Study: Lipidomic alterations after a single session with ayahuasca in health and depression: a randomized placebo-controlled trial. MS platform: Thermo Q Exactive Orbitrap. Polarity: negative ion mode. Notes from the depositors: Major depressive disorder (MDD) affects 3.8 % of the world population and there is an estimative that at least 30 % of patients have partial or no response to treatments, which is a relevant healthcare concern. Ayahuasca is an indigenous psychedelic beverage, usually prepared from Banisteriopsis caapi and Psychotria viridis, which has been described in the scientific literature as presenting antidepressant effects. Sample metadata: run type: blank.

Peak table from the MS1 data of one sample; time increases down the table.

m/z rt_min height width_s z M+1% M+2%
378.058 4.65 6.4e4 21 - - -
183.033 4.65 6.0e4 3 - - -
253.145 4.66 7.5e4 18 - - -
254.907 4.66 6.5e4 7 - - -
375.275 4.67 1.5e5 6 - - -
141.063 4.67 1.2e5 21 - - -
291.008 4.67 6.3e4 13 - - -
197.963 4.68 1.9e5 61 - - -
230.935 4.68 8.7e4 11 - - -
465.342 4.68 8.4e4 7 - - -
494.828 4.68 6.9e4 4 - - -
298.157 4.68 5.9e4 4 - - -
140.972 4.70 1.4e5 21 - - -
216.989 4.70 1.2e5 16 - - -
564.345 4.70 7.9e4 4 - - -
213.114 4.70 7.8e4 39 - - -
139.023 4.70 6.9e4 10 - - -
184.098 4.70 6.2e4 7 - - -
344.999 4.72 7.4e4 18 - - -
259.119 4.72 6.6e4 30 - - -
217.014 4.73 2.4e5 13 - - -
145.087 4.73 6.9e4 41 - - -
428.915 4.73 6.6e4 31 - - -
817.579 4.75 1.3e5 10 - - -
431.228 4.76 8.3e4 4 - - -
279.918 4.76 7.5e4 7 - - -
333.155 4.76 6.1e4 20 - - -
369.301 4.76 6.0e4 7 - - -
167.071 4.77 6.6e4 39 - - -
130.992 4.78 1.6e5 100 - - -
146.960 4.78 1.3e5 20 - - -
165.041 4.78 9.6e4 32 - - -
147.013 4.78 6.7e4 117 - - -
141.011 4.80 2.6e5 31 - - -
146.971 4.80 1.1e5 109 - - -
459.261 4.80 7.3e4 17 - - -
234.929 4.81 8.0e4 18 - - -
347.878 4.81 7.3e4 16 - - -
315.181 4.81 6.1e4 7 - - -
371.208 4.81 6.0e4 7 - - -
111.020 4.82 7.4e4 28 - - -
127.997 4.84 7.9e4 52 - - -
376.891 4.84 7.0e4 13 - - -
461.240 4.84 6.6e4 9 - - -
172.106 4.84 5.8e4 10 - - -
285.207 4.86 7.7e4 23 - - -
157.036 4.86 6.9e4 13 - - -
142.910 4.86 6.8e4 53 - - -
320.997 4.86 6.4e4 15 - - -
230.028 4.86 6.0e4 18 - - -
217.014 4.87 2.4e5 5 - - -
216.989 4.87 1.1e5 5 - - -
140.974 4.87 8.9e4 4 - - -
113.061 4.88 9.4e4 146 - - -
457.998 4.88 8.7e4 56 - - -
361.187 4.88 7.4e4 47 - - -
173.045 4.88 6.6e4 20 - - -
149.009 4.88 6.1e4 18 - - -
391.306 4.88 5.8e4 4 - - -
141.061 4.89 1.4e5 28 - - -
465.342 4.89 1.1e5 4 - - -
300.263 4.89 8.1e4 27 - - -
116.080 4.89 7.3e4 36 - - -
341.196 4.91 6.1e4 19 - - -
146.960 4.92 1.3e5 31 - - -
314.873 4.92 6.3e4 9 - - -
217.017 4.93 1.4e5 19 - - -
183.005 4.93 7.9e4 14 - - -
184.098 4.93 6.1e4 10 - - -
161.046 4.94 7.7e4 13 - - -
136.017 4.94 7.1e4 13 - - -
245.103 4.94 6.0e4 5 - - -
216.920 4.96 1.0e5 11 - - -
431.228 4.96 6.6e4 21 - - -
403.197 4.96 6.4e4 7 - - -
624.236 4.97 7.5e4 36 - - -
171.066 4.97 7.4e4 51 - - -
146.974 4.97 6.7e4 14 - - -
215.165 4.97 6.4e4 14 - - -
298.247 4.97 6.4e4 9 - - -
369.301 4.97 6.2e4 10 - - -
534.820 4.97 6.0e4 10 - - -
141.011 4.98 2.6e5 15 - - -
186.114 4.98 9.7e4 112 - - -
189.979 4.98 8.0e4 10 - - -
418.913 4.98 7.4e4 32 - - -
435.861 4.98 6.1e4 13 - - -
182.989 4.98 6.0e4 7 - - -
153.092 4.98 6.0e4 11 - - -
301.166 4.99 8.6e4 13 - - -
259.155 4.99 6.9e4 15 - - -
406.936 4.99 6.2e4 12 - - -
465.273 5.00 9.1e4 24 - - -
345.156 5.00 6.9e4 36 - - -
376.892 5.03 6.0e4 8 - - -
141.026 5.04 7.5e4 10 - - -
211.931 5.04 7.3e4 5 - - -
364.928 5.04 7.1e4 12 - - -
141.022 5.05 2.4e5 100 - - -
381.033 5.05 7.2e4 6 - - -
183.005 5.07 7.1e4 21 - - -
139.007 5.07 6.4e4 10 - - -
343.037 5.07 5.9e4 10 - - -
318.037 5.08 1.0e5 20 - - -
313.165 5.08 8.7e4 98 - - -
146.961 5.08 8.4e4 5 - - -
303.181 5.08 7.4e4 12 - - -
415.234 5.08 7.0e4 5 - - -
306.027 5.08 6.1e4 11 - - -
141.011 5.09 2.3e5 7 - - -
216.920 5.09 1.2e5 7 - - -
145.087 5.09 1.1e5 15 - - -
297.280 5.09 6.5e4 16 - - -
389.077 5.10 7.5e4 20 - - -
389.182 5.10 7.1e4 29 - - -
453.290 5.10 7.0e4 10 - - -
156.952 5.10 6.7e4 8 - - -
217.087 5.12 1.2e5 15 - - -
470.261 5.12 8.6e4 72 - - -
391.305 5.12 5.8e4 6 - - -
141.023 5.13 2.7e5 104 - - -
140.974 5.13 9.7e4 5 - - -
131.061 5.13 8.8e4 67 - - -
303.145 5.13 6.0e4 5 - - -
217.014 5.14 2.8e5 21 - - -
234.929 5.14 8.1e4 18 - - -
188.972 5.14 7.2e4 3 - - -
494.828 5.14 7.0e4 11 - - -
128.005 5.14 5.9e4 16 - - -
283.192 5.15 8.3e4 29 - - -
428.915 5.15 6.4e4 25 - - -
280.236 5.17 1.0e5 52 - - -
372.865 5.17 8.1e4 33 - - -
139.023 5.17 7.6e4 32 - - -
490.873 5.17 6.8e4 38 - - -
616.326 5.17 6.0e4 6 - - -
333.155 5.17 5.9e4 10 - - -
375.185 5.18 2.3e5 5 1 31 -
352.949 5.18 8.1e4 22 - - -
435.861 5.18 6.4e4 4 - - -
343.212 5.18 5.9e4 6 - - -
216.918 5.19 1.2e5 18 - - -
146.961 5.19 1.0e5 8 - - -
243.160 5.19 8.8e4 50 - - -
226.145 5.19 7.4e4 8 - - -
123.056 5.19 6.0e4 13 - - -
375.275 5.20 1.6e5 7 - - -
125.900 5.20 1.1e5 33 - - -
415.233 5.20 9.1e4 6 - - -
229.108 5.20 7.4e4 31 - - -
291.007 5.21 7.0e4 10 - - -
367.244 5.23 1.3e5 4 - - -
171.066 5.23 7.1e4 17 - - -
286.951 5.23 7.0e4 34 - - -
459.261 5.23 5.9e4 14 - - -
149.009 5.24 7.0e4 16 - - -
415.198 5.24 5.9e4 6 - - -
136.863 5.25 7.6e4 26 - - -
369.301 5.25 7.1e4 16 - - -
116.929 5.25 6.2e4 4 - - -
550.839 5.25 5.9e4 7 - - -
391.316 5.26 6.5e4 7 - - -
188.011 5.26 6.5e4 11 - - -
379.003 5.26 6.0e4 8 - - -
381.033 5.26 5.8e4 5 - - -
157.994 5.28 9.1e4 89 - - -
163.076 5.28 6.9e4 10 - - -
116.080 5.28 6.6e4 13 - - -
189.007 5.28 6.6e4 11 - - -
230.028 5.29 8.4e4 21 - - -
223.798 5.29 5.8e4 8 - - -
111.020 5.30 9.2e4 15 - - -
285.207 5.30 8.6e4 32 - - -
364.928 5.30 7.1e4 8 - - -
129.019 5.30 6.9e4 13 - - -
225.149 5.30 6.2e4 5 - - -
216.988 5.31 1.3e5 6 - - -
256.958 5.31 8.3e4 109 - - -
188.972 5.31 6.7e4 12 - - -
217.014 5.32 2.8e5 21 - - -
209.004 5.32 9.5e4 75 - - -
297.280 5.32 9.5e4 16 - - -
465.335 5.32 8.1e4 10 - - -
161.046 5.32 7.4e4 14 - - -
169.017 5.32 6.3e4 4 - - -
113.024 5.32 6.0e4 27 - - -
217.088 5.34 1.3e5 20 - - -
141.061 5.34 1.2e5 17 - - -
136.863 5.34 7.7e4 4 - - -
146.960 5.35 1.1e5 7 - - -
122.025 5.35 6.2e4 7 - - -
356.977 5.36 6.7e4 7 - - -
157.036 5.36 6.5e4 7 - - -
567.225 5.37 1.1e5 14 - - -
301.078 5.39 6.3e4 32 - - -
472.917 5.39 6.0e4 18 - - -
282.252 5.40 1.0e5 76 - - -
305.161 5.40 8.3e4 4 - - -
115.921 5.41 3.0e5 10 - - -
141.023 5.41 2.6e5 3 - - -
141.011 5.41 2.3e5 14 - - -
243.160 5.41 1.0e5 10 - - -
187.134 5.41 8.5e4 112 - - -
172.106 5.41 6.9e4 26 - - -
202.029 5.42 2.3e5 7 - - -
531.285 5.42 1.3e5 6 - - -
327.181 5.42 1.3e5 26 - - -
217.018 5.42 1.2e5 8 - - -
175.098 5.42 1.2e5 25 - - -
283.192 5.42 9.8e4 12 - - -
149.061 5.42 9.2e4 52 - - -
126.987 5.42 8.0e4 6 - - -
223.027 5.42 7.2e4 13 - - -
534.820 5.42 6.9e4 8 - - -
467.286 5.43 2.2e5 53 - - -
267.233 5.43 1.2e5 86 - - -
613.542 5.43 1.1e5 4 - - -
369.301 5.43 1.0e5 17 - - -
319.034 5.43 1.0e5 5 - - -
413.220 5.43 1.0e5 5 - - -
415.198 5.43 1.0e5 12 - - -
437.025 5.43 8.7e4 9 - - -
131.061 5.43 8.5e4 18 - - -
616.326 5.43 8.1e4 10 - - -
331.176 5.43 7.4e4 15 - - -
289.129 5.43 7.3e4 11 - - -
392.265 5.45 2.4e5 5 - - -
471.282 5.45 2.1e5 8 - - -
312.172 5.45 1.9e5 7 - - -
265.148 5.45 1.7e5 5 - - -
389.502 5.45 1.7e5 6 - - -
445.258 5.45 1.7e5 5 - - -
453.289 5.45 1.3e5 14 - - -
340.203 5.45 1.3e5 10 - - -
382.013 5.45 1.2e5 24 - - -
125.043 5.45 1.1e5 52 - - -
194.928 5.45 1.1e5 29 - - -
381.337 5.45 1.1e5 38 - - -
585.510 5.45 1.1e5 3 - - -
127.076 5.45 1.0e5 8 - - -
241.145 5.45 1.0e5 42 - - -
327.254 5.45 9.6e4 27 - - -
217.108 5.45 9.2e4 17 - - -
227.092 5.45 8.6e4 7 - - -
378.985 5.45 8.2e4 52 - - -
231.087 5.45 7.9e4 112 - - -
116.080 5.45 7.7e4 19 - - -
193.087 5.45 7.6e4 7 - - -
621.002 5.45 7.5e4 7 - - -
275.026 5.45 7.1e4 22 - - -
117.056 5.45 6.8e4 18 - - -
287.114 5.45 6.8e4 4 - - -
222.976 5.45 6.5e4 10 - - -
323.221 5.45 6.5e4 9 - - -
202.997 5.45 6.3e4 8 - - -
618.299 5.46 3.7e5 6 1 36 -
591.280 5.46 3.6e5 5 1 33 47
513.302 5.46 3.3e5 6 1 27 -
132.868 5.46 3.1e5 50 - - -
282.971 5.46 1.8e5 9 - - -
510.329 5.46 1.6e5 5 - - -
417.322 5.46 1.6e5 10 - - -
318.036 5.46 1.4e5 6 - - -
301.011 5.46 1.1e5 90 - - -
229.144 5.46 1.1e5 30 - - -
283.155 5.46 9.3e4 16 - - -
300.263 5.46 9.0e4 60 - - -
357.192 5.46 8.5e4 46 - - -
225.113 5.46 8.5e4 64 - - -
387.203 5.46 8.0e4 46 - - -
431.229 5.46 7.9e4 23 - - -
378.058 5.46 7.8e4 5 - - -
301.166 5.46 6.6e4 21 - - -
313.238 5.46 6.6e4 10 - - -
167.071 5.46 6.1e4 9 - - -
280.974 5.47 3.2e5 9 - - -
496.313 5.47 1.9e5 10 1 44 -
372.275 5.47 1.6e5 5 - - -
227.129 5.47 1.1e5 22 - - -
329.161 5.47 9.7e4 57 - - -
145.087 5.47 8.5e4 87 - - -
371.171 5.47 6.9e4 22 - - -
206.980 5.47 6.7e4 62 - - -
153.092 5.47 6.0e4 37 - - -
361.187 5.49 7.5e4 7 - - -
139.007 5.49 7.3e4 15 - - -
173.045 5.49 7.2e4 16 - - -
274.962 5.50 9.9e4 32 - - -
457.998 5.50 9.6e4 10 - - -
344.999 5.50 9.1e4 75 - - -
183.033 5.50 7.2e4 29 - - -
127.997 5.50 6.6e4 59 - - -
215.165 5.51 7.3e4 36 - - -
234.976 5.52 9.6e4 96 - - -
188.972 5.52 6.2e4 30 - - -
184.098 5.52 5.9e4 7 - - -
251.148 5.53 7.6e4 71 - - -
233.979 5.53 6.9e4 15 - - -
239.095 5.53 6.2e4 6 - - -
424.856 5.55 6.6e4 5 - - -
375.202 5.56 6.8e4 18 - - -
332.884 5.56 6.1e4 12 - - -
141.011 5.57 2.2e5 8 - - -
216.920 5.57 1.2e5 7 - - -
141.062 5.57 1.1e5 5 - - -
223.798 5.57 7.0e4 10 - - -
139.077 5.57 6.7e4 7 - - -
512.838 5.57 5.9e4 4 - - -
141.061 5.58 1.3e5 10 - - -
234.929 5.58 7.7e4 18 - - -
301.166 5.58 7.1e4 42 - - -
225.149 5.58 6.9e4 4 - - -
472.917 5.58 6.5e4 14 - - -
141.022 5.59 2.3e5 32 - - -
372.865 5.59 8.6e4 29 - - -
407.265 5.59 8.2e4 24 - - -
165.041 5.59 7.8e4 16 - - -
343.176 5.59 7.0e4 18 - - -
146.960 5.61 1.2e5 12 - - -
149.061 5.61 7.5e4 10 - - -
319.034 5.61 6.4e4 7 - - -
165.056 5.61 6.0e4 20 - - -
141.011 5.62 2.4e5 12 - - -
347.878 5.62 6.8e4 7 - - -
230.028 5.62 6.4e4 18 - - -
378.985 5.63 9.2e4 89 - - -
157.994 5.63 7.4e4 16 - - -
218.963 5.63 6.7e4 17 - - -
179.071 5.63 5.8e4 9 - - -
259.155 5.64 8.5e4 37 - - -
347.171 5.64 6.2e4 7 - - -
229.108 5.66 8.2e4 12 - - -
231.087 5.66 7.5e4 7 - - -
169.123 5.66 6.1e4 6 - - -
469.310 5.66 6.1e4 12 - - -
290.906 5.67 9.0e4 13 - - -
353.929 5.67 6.6e4 8 - - -
508.357 5.67 6.5e4 7 - - -
211.931 5.67 6.1e4 5 - - -
148.970 5.68 2.5e5 119 - - -
140.973 5.68 1.3e5 15 - - -
817.579 5.68 8.0e4 28 - - -
451.875 5.68 7.0e4 16 - - -
147.963 5.70 1.6e5 108 - - -
465.280 5.70 8.4e4 7 - - -
415.306 5.70 6.5e4 5 - - -
141.062 5.72 1.2e5 7 - - -
423.384 5.72 1.0e5 45 - - -
356.978 5.72 7.7e4 4 - - -
283.191 5.72 7.3e4 8 - - -
219.999 5.72 6.7e4 14 - - -
163.076 5.72 6.2e4 20 - - -
216.994 5.73 2.8e5 47 - - -
217.088 5.73 1.3e5 35 - - -
216.989 5.73 1.3e5 9 - - -
300.081 5.73 1.0e5 21 - - -
259.119 5.73 8.7e4 68 - - -
352.948 5.73 6.3e4 7 - - -
131.061 5.74 7.1e4 22 - - -
492.246 5.74 6.6e4 7 - - -
333.156 5.75 6.0e4 6 - - -
255.124 5.77 6.2e4 30 - - -
223.798 5.77 6.1e4 7 - - -
217.014 5.79 2.7e5 35 - - -
141.022 5.79 2.3e5 37 - - -
171.066 5.79 8.1e4 34 - - -
253.144 5.79 8.0e4 45 - - -
233.979 5.79 7.2e4 13 - - -
512.838 5.79 7.0e4 25 - - -
141.011 5.80 2.2e5 13 - - -
155.108 5.80 9.1e4 119 - - -
255.961 5.80 7.5e4 42 - - -
469.311 5.80 7.1e4 5 - - -
365.267 5.82 2.5e5 10 - - -
146.960 5.82 1.3e5 20 - - -
357.192 5.82 9.4e4 93 - - -
169.051 5.82 6.1e4 6 - - -
475.255 5.82 6.1e4 19 - - -
379.252 5.83 3.0e5 11 1 24 -
275.026 5.83 7.1e4 16 - - -
428.915 5.83 5.9e4 19 - - -
285.271 5.84 1.6e5 8 - - -
129.019 5.84 8.4e4 25 - - -
245.103 5.84 7.7e4 19 - - -
286.951 5.84 7.0e4 12 - - -
225.150 5.84 6.5e4 10 - - -
257.176 5.84 6.4e4 14 - - -
543.229 5.84 6.0e4 10 - - -
303.145 5.84 6.0e4 24 - - -
517.003 5.85 5.9e4 14 - - -
188.035 5.87 1.2e5 118 - - -
231.087 5.87 6.8e4 21 - - -
183.005 5.87 6.8e4 24 - - -
227.093 5.87 6.1e4 13 - - -
375.166 5.88 8.0e4 10 - - -
165.019 5.88 7.3e4 21 - - -
274.962 5.88 6.4e4 14 - - -
217.017 5.89 1.2e5 13 - - -
347.878 5.89 8.0e4 26 - - -
172.106 5.89 6.9e4 10 - - -
